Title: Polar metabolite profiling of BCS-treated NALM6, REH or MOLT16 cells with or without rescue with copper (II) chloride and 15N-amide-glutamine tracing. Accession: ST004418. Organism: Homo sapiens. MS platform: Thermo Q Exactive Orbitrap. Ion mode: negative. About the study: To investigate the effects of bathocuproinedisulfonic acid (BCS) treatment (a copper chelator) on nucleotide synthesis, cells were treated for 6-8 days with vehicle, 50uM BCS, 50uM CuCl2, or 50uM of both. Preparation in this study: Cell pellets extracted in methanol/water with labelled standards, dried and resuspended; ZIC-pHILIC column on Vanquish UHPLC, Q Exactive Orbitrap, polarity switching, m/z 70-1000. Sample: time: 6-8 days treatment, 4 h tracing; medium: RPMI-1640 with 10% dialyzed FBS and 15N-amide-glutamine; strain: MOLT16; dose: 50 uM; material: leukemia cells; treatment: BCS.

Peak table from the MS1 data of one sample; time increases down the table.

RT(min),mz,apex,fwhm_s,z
10.23,385.052,5.8e5,17,-
10.23,217.036,4.4e5,53,-
10.23,86.001,3.0e5,19,-
10.23,513.094,2.0e5,20,-
10.23,618.034,1.9e5,15,-
10.23,160.042,1.9e5,20,-
10.23,303.536,1.8e5,9,-
10.23,175.088,1.4e5,6,-
10.25,299.039,2.7e5,19,-
10.25,457.025,1.5e5,19,-
10.26,147.025,9.1e5,15,-
10.26,191.014,8.2e5,16,-
10.26,147.027,7.7e5,13,-
10.26,191.091,6.7e5,19,-
10.26,379.029,6.4e5,10,1
10.26,147.079,5.9e5,15,-
10.26,129.060,4.9e5,12,-
10.26,102.028,4.1e5,20,-
10.26,487.022,3.7e5,16,-
10.26,505.033,3.6e5,13,-
10.26,539.003,3.3e5,13,-
10.26,409.016,2.7e5,17,-
10.26,209.112,2.4e5,15,-
10.26,167.046,2.4e5,15,-
10.26,355.053,2.3e5,8,-
10.26,137.037,2.2e5,41,-
10.26,655.060,2.1e5,10,-
10.26,421.003,2.1e5,6,-
10.26,122.026,1.8e5,41,-
10.26,390.983,1.6e5,6,-
10.26,301.018,1.6e5,13,-
10.26,308.063,1.4e5,4,-
10.28,530.101,7.2e5,17,-
10.28,427.030,1.5e5,12,-
10.28,112.014,1.0e6,23,-
10.28,512.090,9.2e5,19,-
10.28,343.029,6.8e5,19,-
10.28,100.012,5.0e5,19,-
10.28,375.069,2.9e5,17,-
10.28,84.017,2.0e5,13,-
10.28,317.050,1.8e5,16,-
10.28,193.036,1.6e5,16,-
10.28,673.071,1.6e5,4,-
10.28,431.095,1.5e5,15,-
10.30,422.077,2.3e5,13,-
10.30,409.073,2.2e5,16,-
10.30,430.062,1.5e5,20,-
10.31,425.004,1.6e6,17,1
10.31,441.051,1.6e6,16,1
10.31,131.000,1.5e6,22,-
10.31,166.045,8.9e5,22,-
10.31,520.992,7.2e5,16,1
10.31,617.031,6.7e5,13,-
10.31,281.028,5.0e5,17,-
10.31,619.082,2.8e5,12,-
10.31,449.106,2.6e5,16,1
10.31,263.018,2.5e5,13,-
10.31,653.052,2.3e5,10,-
10.31,174.042,2.0e5,9,-
10.31,343.017,1.6e5,15,-
10.31,245.972,1.5e5,4,-
10.31,523.042,1.5e5,10,-
10.31,189.006,1.5e5,6,-
10.31,348.058,1.4e5,4,-
10.33,619.037,1.5e5,12,-
10.33,423.040,1.6e6,19,-
10.33,443.014,1.5e6,17,-
10.33,341.073,1.2e6,24,1
10.33,405.030,8.0e5,17,-
10.33,73.030,6.7e5,19,-
10.33,208.047,6.4e5,19,-
10.33,601.072,5.1e5,15,1
10.33,599.021,5.0e5,13,-
10.33,321.066,4.3e5,47,-
10.33,461.025,4.3e5,17,-
10.33,365.054,4.2e5,24,1
10.33,635.042,3.9e5,14,-
10.33,583.060,3.8e5,5,-
10.33,586.993,3.1e5,16,-
10.33,181.063,2.7e5,13,-
10.33,382.065,2.5e5,6,-
10.33,163.053,1.9e5,12,-
10.33,397.043,1.9e5,25,-
10.33,439.014,1.9e5,16,-
10.33,305.064,1.8e5,4,-
10.33,233.007,1.8e5,4,-
10.33,317.063,1.7e5,9,-
10.33,295.068,1.6e5,7,-
10.33,600.075,1.6e5,12,-
10.33,436.055,1.6e5,4,-
10.35,531.104,1.6e5,19,-
10.35,191.012,1.1e6,17,-
10.35,217.017,8.9e5,20,-
10.35,361.040,6.0e5,17,1
10.35,113.007,3.4e5,16,-
10.35,216.021,3.3e5,10,-
10.35,251.018,3.2e5,19,-
10.35,539.070,3.0e5,11,-
10.35,136.042,2.2e5,87,-
10.35,100.989,2.1e5,16,-
